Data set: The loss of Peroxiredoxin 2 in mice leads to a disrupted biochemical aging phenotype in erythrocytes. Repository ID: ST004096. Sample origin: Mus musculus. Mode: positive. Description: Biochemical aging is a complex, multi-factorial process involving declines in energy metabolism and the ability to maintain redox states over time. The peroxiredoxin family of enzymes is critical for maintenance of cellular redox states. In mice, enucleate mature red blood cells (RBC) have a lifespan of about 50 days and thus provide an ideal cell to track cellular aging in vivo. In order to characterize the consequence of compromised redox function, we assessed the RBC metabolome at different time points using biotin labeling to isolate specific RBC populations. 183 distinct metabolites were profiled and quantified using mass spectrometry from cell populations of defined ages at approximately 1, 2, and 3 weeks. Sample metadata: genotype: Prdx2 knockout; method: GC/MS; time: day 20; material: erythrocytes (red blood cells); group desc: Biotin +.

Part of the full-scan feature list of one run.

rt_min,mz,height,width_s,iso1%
6.19,116.1,4.9e5,1,-
6.19,253.1,4.4e5,1,30
6.19,163.1,4.4e5,1,-
6.19,104.1,4.2e5,1,-
6.19,130.1,4.1e5,1,-
6.19,106.9,4.1e5,1,10
6.19,78.0,3.8e5,1,-
6.19,145.1,3.8e5,2,-
6.19,180.1,3.6e5,1,-
6.19,310.8,3.5e5,1,-
6.19,292.1,3.5e5,1,-
6.19,255.1,3.4e5,1,20
6.19,291.2,3.3e5,1,-
6.19,188.0,3.2e5,1,-
6.19,268.1,3.1e5,1,-
6.19,89.0,3.1e5,1,-
6.19,87.1,3.0e5,1,-
6.19,197.0,2.8e5,1,16
6.19,178.1,2.8e5,1,-
6.19,91.1,3.2e6,1,-
6.19,92.1,2.8e6,1,11
6.19,162.1,9.7e5,1,-
6.19,177.1,7.7e5,1,-
6.19,90.3,5.0e5,1,-
6.19,145.9,4.9e5,2,-
6.19,123.0,4.2e5,1,-
6.19,204.0,4.0e5,1,-
6.19,120.1,4.0e5,2,-
6.19,65.1,3.6e5,1,-
6.19,118.1,3.1e5,2,-
6.19,204.6,4.0e5,2,-
6.22,70.1,4.4e5,2,-
6.23,170.2,5.7e5,2,18
6.42,142.1,1.4e6,1,16
6.45,341.1,1.1e6,1,37
6.45,325.1,4.6e5,1,33
6.45,429.2,4.4e5,1,33
6.46,73.0,2.5e6,1,10
6.46,147.1,6.4e5,6,18
6.49,174.2,4.4e5,1,14
